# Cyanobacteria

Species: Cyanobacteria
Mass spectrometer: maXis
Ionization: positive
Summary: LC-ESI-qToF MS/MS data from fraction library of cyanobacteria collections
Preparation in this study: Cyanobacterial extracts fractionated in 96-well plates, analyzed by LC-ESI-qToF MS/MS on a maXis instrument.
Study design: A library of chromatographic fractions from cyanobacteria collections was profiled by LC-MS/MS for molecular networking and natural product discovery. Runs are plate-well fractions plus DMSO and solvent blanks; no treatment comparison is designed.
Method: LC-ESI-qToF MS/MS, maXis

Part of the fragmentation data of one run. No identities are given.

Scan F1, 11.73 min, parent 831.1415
158.8924 36
226.8541 78
266.8451 38
272.0062 37
295.0049 38
334.0216 51
460.8530 41
478.6634 38
549.0450 43
557.0159 52
606.0667 41
719.1724 89
720.1788 53
827.1954 47
828.1998 95
829.1958 97
829.2344 100
831.1315 51

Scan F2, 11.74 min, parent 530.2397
122.9859 19
150.0588 17
158.8934 26
226.8519 100
254.1823 20
282.1630 24
303.0099 16
333.0041 21
363.0021 16
403.0890 20
405.7339 20
410.0137 18
447.6621 17
464.0045 17
527.0508 27
527.2032 20
527.3274 37
528.3161 31

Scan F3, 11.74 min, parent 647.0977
108.0359 18
158.8965 21
178.0526 17
226.8509 23
353.6656 17
362.7868 15
423.0074 49
424.0134 25
430.7181 17
498.6917 16
511.9041 19
535.0894 100
536.0927 59
576.2728 20
578.2726 21
592.1247 16
645.1015 19
645.2001 17

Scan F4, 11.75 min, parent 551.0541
122.0504 6
199.0062 7
226.1576 6
256.1577 12
266.1690 9
269.2032 9
299.7594 7
481.0465 15
492.3289 11
493.3332 16
503.0181 8
508.3211 100
509.3232 24
510.3293 9
516.2984 7
548.1944 6
548.3432 8
549.3585 8

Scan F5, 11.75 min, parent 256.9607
104.9139 90
186.9813 81
189.0065 58
190.8410 77
228.0618 100
254.9696 61
255.0404 71

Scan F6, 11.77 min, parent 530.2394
136.0001 23
139.0234 25
226.7593 100
256.7408 27
265.7427 26
312.0616 23
319.8752 26
323.0711 26
362.8506 40
396.8175 23
459.5524 25
481.1099 23
496.4016 30
496.4326 27
498.8823 24
526.1069 45
526.9394 32
528.0999 34

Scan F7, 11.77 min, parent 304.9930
129.8784 21
195.9475 24
212.0667 31
238.7476 29
238.9229 24
282.8136 31
302.8450 65
302.8804 100

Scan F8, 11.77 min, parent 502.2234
107.9831 13
158.8263 22
161.8757 13
174.8705 14
226.7574 100
226.8561 16
227.1408 17
227.7619 31
265.7297 13
274.8736 14
294.6860 14
296.8337 17
300.7010 17
436.8575 37
457.8907 13
496.3838 15
499.8932 13
500.0904 59

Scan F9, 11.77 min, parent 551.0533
111.9572 9
158.8251 8
226.7576 12
234.9604 10
254.0658 17
256.0455 20
264.0416 8
282.0747 14
284.0634 9
480.8519 23
492.1334 19
493.1346 15
508.1086 100
509.1122 38
510.1169 12
548.1254 11
549.1370 16
549.4090 10

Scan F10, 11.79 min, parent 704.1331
158.8975 22
194.0343 6
226.8567 45
311.0783 7
362.7730 11
416.2046 13
430.7310 86
447.7100 6
479.0602 18
498.6916 29
542.2574 10
566.6550 21
591.1351 36
592.1390 18
593.1381 11
685.2992 7
701.0980 7
702.3028 100

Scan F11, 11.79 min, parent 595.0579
173.0093 51
185.0008 47
187.0117 48
219.1124 49
226.8574 85
252.7617 76
253.7598 49
282.2188 48
294.8099 46
331.0237 58
362.7703 82
425.9981 48
457.6715 59
462.2205 46
507.9251 51
525.0715 86
526.0698 100
593.1102 52

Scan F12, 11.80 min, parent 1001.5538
226.8554 17
227.8544 6
252.7726 8
300.8459 6
422.0850 6
494.3576 100
495.3593 33
496.3561 7
511.3300 6
522.3738 13
524.3774 6
702.5590 7
732.5406 6
750.6658 7
839.4932 6
865.2242 6
913.3582 6
998.2950 6

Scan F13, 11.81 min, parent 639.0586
157.0594 37
189.0584 34
226.9524 60
282.3123 31
327.1625 34
362.9346 44
430.9143 41
447.9113 36
478.5165 34
485.3191 38
500.9062 35
569.3123 100
570.3207 52
635.3953 66
635.8770 34
636.4109 54
636.4916 50
637.3718 51

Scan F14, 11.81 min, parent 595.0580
159.9660 44
175.1168 37
226.9518 92
252.8827 36
254.2546 39
264.9321 40
283.3197 35
294.9414 44
299.2739 37
362.9140 37
368.2911 38
388.8465 57
491.0444 48
525.2882 100
558.5598 36
591.4627 40
593.3547 51
593.5396 35

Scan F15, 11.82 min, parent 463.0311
149.0214 29
158.9648 68
221.1479 26
226.9524 100
227.0229 30
242.9832 32
261.1909 30
275.1685 27
297.1935 26
325.0707 30
391.2057 26
393.2086 86
394.2124 33
416.6705 27
419.2338 27
425.1470 26
461.2776 73
461.3648 32

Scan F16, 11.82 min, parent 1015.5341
158.9624 9
226.9492 19
265.9677 10
349.1165 6
356.2042 6
362.9293 6
404.9283 10
480.5150 10
508.5431 100
509.5517 54
510.5614 67
511.5631 29
512.5666 8
536.5596 9
598.8281 6
614.3220 6
1012.7169 9
1013.7048 10

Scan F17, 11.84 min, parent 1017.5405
158.8983 13
199.0697 9
226.8527 30
230.8285 8
265.8422 11
341.1416 8
362.7639 18
480.3029 10
508.3230 100
509.3217 28
510.3367 89
511.3371 30
512.3428 10
673.6261 10
878.2818 8
948.1895 9
958.2769 11
1015.2733 21

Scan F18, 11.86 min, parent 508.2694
226.7538 13
254.0661 53
256.0438 100
257.0465 23
258.0560 21
264.0453 13
282.0731 47
283.0708 10
284.0500 47
285.0534 15
286.0651 27
438.7657 11
440.9141 12
492.0533 11
492.1254 24
503.0669 10
504.8986 11
506.1325 20

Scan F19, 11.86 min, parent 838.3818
158.8318 10
164.8728 7
226.7570 100
286.8344 8
300.7188 7
430.7481 7
471.9447 7
498.4758 7
538.8079 7
556.7781 19
566.4001 20
634.3315 12
702.2612 35
770.3376 7
770.8163 11
783.9525 10
836.8365 9
836.8652 8

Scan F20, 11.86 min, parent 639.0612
107.9867 49
124.8735 30
130.0516 27
135.9965 89
158.8317 27
174.7829 31
186.8756 28
198.9276 33
226.7567 100
266.7315 30
270.9294 28
282.9963 28
284.0179 28
301.7111 33
568.8214 77
606.8455 40
636.0117 53
636.9910 40

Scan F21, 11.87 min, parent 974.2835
226.7573 53
323.7458 10
410.8875 10
440.8856 10
440.9199 10
469.5207 11
494.1410 100
495.1465 44
496.1589 10
498.4737 20
523.1445 12
554.4025 9
676.6174 10
702.2465 13
770.1876 13
838.1140 42
946.3979 10
969.8366 10

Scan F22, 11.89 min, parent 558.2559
129.8752 58
226.7589 44
264.0334 55
270.7475 47
283.7346 49
285.0530 42
340.0775 53
354.9066 55
468.9083 41
482.8009 49
509.1131 100
514.8895 51
536.6979 43
537.0621 60
538.9586 46
553.8763 54
554.9803 82
555.1177 90

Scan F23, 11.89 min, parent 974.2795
226.7597 100
265.7394 14
268.7055 8
308.8708 11
440.9238 8
466.1303 8
467.1395 8
468.8945 11
494.1425 45
495.1471 19
523.1564 13
566.3943 13
567.4080 9
634.3354 12
702.9110 8
772.3088 8
838.1273 14
971.8461 12

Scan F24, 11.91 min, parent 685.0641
150.0625 11
226.8528 11
243.8429 5
312.8116 4
430.7344 5
441.0577 4
463.6935 5
496.0464 6
560.8287 4
614.0825 5
631.4417 5
638.7327 5
664.1716 12
665.1689 11
681.3069 5
683.1394 100
683.2571 5
685.0600 6

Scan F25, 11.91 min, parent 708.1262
226.8572 18
382.9714 11
439.0107 43
440.0157 22
495.0515 99
495.1036 17
496.0551 52
551.0878 87
552.0977 16
553.1022 10
607.1283 27
608.1321 12
663.1633 100
664.1661 50
665.1697 23
704.1592 13
705.1529 14
706.2329 11

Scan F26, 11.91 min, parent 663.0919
148.0601 19
158.8976 17
172.0355 16
185.8066 15
226.8550 35
232.8898 17
255.8292 19
293.9019 18
362.7696 39
375.0445 17
388.6841 15
430.7342 19
439.0144 99
440.0127 31
495.0535 100
496.0565 25
607.1301 52
661.1873 28

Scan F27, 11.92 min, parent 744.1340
158.8930 36
189.0072 37
226.8568 59
232.9798 68
250.9863 100
265.8479 44
268.9842 46
287.9964 41
308.0165 41
336.7878 33
469.7205 35
521.0814 39
575.1030 41
627.1919 33
687.1794 56
688.1843 40
742.2016 59
742.2471 41

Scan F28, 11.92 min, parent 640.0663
74.8833 36
122.0482 34
129.9313 33
130.1029 48
131.1111 32
134.9922 28
136.0547 68
155.0037 33
170.0110 33
226.8503 100
261.9796 29
304.8427 34
311.1703 33
401.7597 43
569.0708 52
600.1782 34
638.2797 42
638.3326 41

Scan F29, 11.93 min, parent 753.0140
158.8825 11
226.8272 23
362.7220 11
424.0568 13
447.6697 12
558.5457 9
683.0591 13
685.0582 100
686.0620 80
687.0640 13
708.9966 11
710.0051 12
710.9882 14
711.9996 13
749.1224 22
751.0707 11
751.1071 18
753.0096 12

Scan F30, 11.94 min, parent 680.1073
226.8303 8
379.7149 8
382.9366 6
383.9333 6
438.9629 38
439.9699 6
494.9984 92
495.0645 8
495.9989 31
497.0029 10
551.0280 44
552.0353 18
607.0568 6
608.0748 6
663.0922 100
664.0925 60
665.0919 24
677.0693 7

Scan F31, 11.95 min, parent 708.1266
265.7086 2
362.8200 3
382.7702 4
438.7798 20
439.7819 8
494.7876 100
495.7892 29
496.7950 5
550.7945 44
551.7959 17
552.8046 4
606.8019 12
607.8066 7
608.8050 2
638.7884 2
662.8100 59
663.8145 22
664.8140 8

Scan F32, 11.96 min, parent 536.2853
129.8595 24
158.8163 16
197.8992 14
198.0448 18
210.8975 17
265.7063 36
278.9416 17
284.0202 100
340.0443 15
367.7794 17
454.7887 16
492.0723 18
501.2911 17
522.0337 16
532.3377 26
533.0269 23
534.0484 27
534.7623 21

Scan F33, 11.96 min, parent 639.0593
107.9752 84
130.0318 52
158.8117 100
163.9829 54
183.9305 50
282.9969 84
310.9954 52
324.7571 44
324.8755 42
366.9787 46
430.5019 67
432.5074 50
508.0659 58
552.7707 54
568.7460 70
636.6682 43
636.7606 56
636.8057 48

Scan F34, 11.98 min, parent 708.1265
382.9783 2
439.0140 18
440.0169 6
495.0527 100
496.0554 28
497.0582 5
498.0590 2
551.0905 31
552.0942 17
553.0946 4
607.1294 22
608.1342 5
609.1358 2
663.1672 53
664.1704 26
665.1758 5

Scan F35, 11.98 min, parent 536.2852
122.0462 21
208.8717 18
226.8538 25
259.9807 16
265.8504 35
267.1585 16
282.1969 17
284.1725 100
284.2098 26
319.0014 15
404.7311 18
471.1239 18
488.1358 16
492.3551 16
533.3250 22
534.1392 24
534.2808 19
534.3375 22

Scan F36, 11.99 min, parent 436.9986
162.9998 51
175.8780 60
186.0539 45
248.9702 49
296.7030 68
350.9527 55
370.9977 51
434.0654 73
434.1003 43
434.9455 60
435.0952 45
435.1258 100

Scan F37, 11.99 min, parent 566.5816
158.8959 83
208.1132 13
226.8535 36
254.1756 13
265.8527 12
279.1713 13
282.1970 32
283.2071 13
294.8117 27
362.7694 100
363.7866 15
370.9986 13
427.9360 18
430.7303 45
532.6376 13
563.1094 15
564.1050 12
564.5825 15

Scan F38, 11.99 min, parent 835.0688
158.8981 5
173.0045 100
174.0063 8
226.8553 31
227.8578 6
243.8385 6
294.8153 5
362.7661 5
430.7261 15
498.6884 5
566.6505 12
634.6094 5
686.1462 6
702.5576 7
771.1371 5
831.2347 17
832.2390 12
833.2451 7

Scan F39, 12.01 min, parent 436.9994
134.1493 49
184.8864 68
185.8887 47
232.9802 44
237.0748 46
251.1501 63
255.9194 68
288.1464 51
300.9649 62
303.1406 49
321.8626 54
369.1919 53
371.1582 100
406.2097 59
434.2091 62
435.2188 47
435.2286 76
435.2912 49

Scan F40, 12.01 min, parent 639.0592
129.9858 35
130.1620 34
158.9678 33
165.0114 32
186.0814 35
199.0882 33
226.9523 44
283.2621 92
447.9057 45
469.9299 32
520.5817 44
521.5794 34
569.3105 100
624.6033 35
634.8967 35
635.4304 35
637.3782 35
637.5426 33

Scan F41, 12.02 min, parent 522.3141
228.1415 25
252.7700 24
268.1836 79
270.1986 46
271.2035 33
382.8894 22
389.6863 26
426.0778 22
456.1141 32
464.3189 72
465.3226 39
480.2994 37
481.2991 28
490.0856 27
519.0971 27
519.3337 26
519.6059 24
520.3581 100

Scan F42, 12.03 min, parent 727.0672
685.1418 100
686.1439 42
687.1462 11

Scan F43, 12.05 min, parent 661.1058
121.9941 21
160.9268 23
178.9197 29
206.8878 27
224.8835 100
376.8708 28
377.8770 31
382.8068 24
436.8386 28
438.8274 80
488.8996 50
494.8423 64
495.8490 41
548.8696 86
600.9282 94
657.0178 20
657.9401 43
658.9399 30

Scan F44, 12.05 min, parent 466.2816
129.8789 69
130.8693 40
158.1068 34
170.9212 43
214.0659 34
226.7516 34
242.0427 52
242.0777 93
243.0806 60
356.9754 33
376.2052 32
426.8626 38
426.9247 40
462.8891 93
463.3848 100
463.8864 61
463.9483 38
464.1221 32

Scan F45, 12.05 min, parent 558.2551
301.8667 37
314.0006 38
314.9991 45
355.0610 41
420.5156 77
424.7767 39
481.1201 38
484.9239 39
509.1068 100
509.1559 47
510.1156 51
514.8812 51
554.3910 71
554.8389 45
554.9654 38
555.8414 79
556.0004 83
556.0614 39

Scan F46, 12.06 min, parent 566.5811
135.9982 11
158.8287 37
226.7594 100
255.0776 10
263.0199 10
278.0475 29
294.6899 22
295.6887 10
296.0468 10
492.9209 10
520.1339 11
530.0761 12
548.0742 19
549.0791 21
562.9454 13
563.0260 10
564.9037 14
564.9936 14

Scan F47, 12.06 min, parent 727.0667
660.9001 3
684.8517 100
685.8545 40
686.8579 11

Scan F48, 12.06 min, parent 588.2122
121.9936 100
169.2064 44
323.0756 44
384.8395 41
445.0214 42
466.3897 40
492.9695 47
495.1450 41
508.1082 49
550.8665 63
570.9129 40
572.0522 77
572.9444 46
584.0739 39
584.8550 46
584.8936 56
586.0148 41
586.0568 47

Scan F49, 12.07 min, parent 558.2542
158.8280 34
226.7583 100
244.8951 38
270.7939 42
283.8991 40
284.7380 36
354.0646 36
367.9511 34
507.3888 40
510.7237 36
512.9606 38
519.1157 33
553.9617 36
554.3984 40
554.8892 36
555.8473 41
555.8945 37
555.9676 36

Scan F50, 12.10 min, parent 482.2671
136.0148 10
194.9669 9
240.0700 9
256.0438 9
258.0635 9
282.0830 12
286.0731 11
288.7273 9
340.0682 12
354.9158 9
376.7737 11
392.8826 9
440.9222 14
441.9171 14
441.9727 9
479.5082 11
479.9374 9
480.1054 100

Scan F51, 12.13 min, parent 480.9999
146.9593 21
158.8259 21
226.7559 20
243.7669 18
247.0048 24
254.0703 24
256.0475 25
274.9285 21
276.7039 22
286.0729 25
362.8600 20
383.9044 18
418.8945 23
440.9224 100
461.9803 22
477.8845 23
478.1175 35
478.8399 31

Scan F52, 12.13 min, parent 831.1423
136.0054 22
194.9501 28
199.9369 20
226.7592 100
243.9658 24
266.8685 20
300.8072 20
498.4806 37
566.4311 21
588.8254 35
691.3376 21
696.4995 37
718.8652 56
719.8588 29
827.9281 24
828.0149 29
828.7991 21
828.9701 30

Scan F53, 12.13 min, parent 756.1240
144.9405 40
158.8289 52
200.7817 39
256.9175 46
266.8804 43
273.9075 39
301.8792 100
319.8783 84
321.9117 39
380.0668 46
471.8657 53
583.8912 80
616.8951 45
643.8636 92
645.8690 42
664.8720 43
752.8676 58
753.8419 58

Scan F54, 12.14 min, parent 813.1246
150.0008 20
150.0427 3
158.8292 3
226.7587 6
265.7385 4
305.8720 3
375.4110 3
440.9352 3
533.8060 32
534.8137 100
535.7551 4
535.8148 44
536.8138 13
542.9161 4
605.3922 3
673.3139 4
771.9241 3
809.8826 5

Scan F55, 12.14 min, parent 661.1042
121.9927 16
160.9235 14
178.9178 20
206.8871 17
224.8852 79
304.0104 15
334.9982 11
376.8755 13
436.8398 15
488.8998 34
545.9096 13
548.8676 25
549.8733 12
656.8152 19
657.8085 18
657.9390 100
658.9418 57
659.0278 12

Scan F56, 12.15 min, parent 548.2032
198.9224 15
243.7355 15
245.9019 17
306.7043 17
324.7874 19
378.0538 21
412.7682 16
445.8657 19
464.1221 23
478.6886 21
480.8521 100
492.1277 51
493.1255 22
502.8188 35
544.2844 16
544.8931 29
545.0247 17
545.8729 29

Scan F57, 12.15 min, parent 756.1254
158.8263 48
226.7610 66
255.9180 69
273.9142 46
288.8991 33
301.8821 35
319.8784 73
320.8786 42
471.8688 47
584.8939 70
643.8658 75
643.9084 45
644.8644 37
684.8450 36
689.0160 38
695.9276 55
696.9229 100
752.9839 37

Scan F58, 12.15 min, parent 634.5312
122.0013 12
158.8304 39
200.8970 12
226.7579 100
272.8999 9
294.6822 13
295.6979 10
354.0312 10
446.8492 10
498.4733 16
515.4467 10
566.4013 14
568.8291 24
617.8890 12
631.9587 12
632.8832 9
632.9340 23
633.0049 38

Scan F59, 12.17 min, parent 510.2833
228.0355 2
254.0688 9
255.0692 2
256.0475 7
257.0435 3
268.0697 2
270.0880 2
282.0768 10
284.0534 8
286.0680 8
440.9231 3
441.9286 2
492.1328 9
493.1308 3
506.8940 13
507.3669 5
507.9062 5
508.1126 100

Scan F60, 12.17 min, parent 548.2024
178.8452 28
214.9106 23
243.7410 23
257.0410 23
268.0770 26
278.0479 25
312.0691 31
348.8926 24
358.9156 24
476.0946 26
480.8492 76
481.8569 42
492.1318 100
544.6661 32
544.8640 26
544.9380 46
545.1244 38
546.0325 28
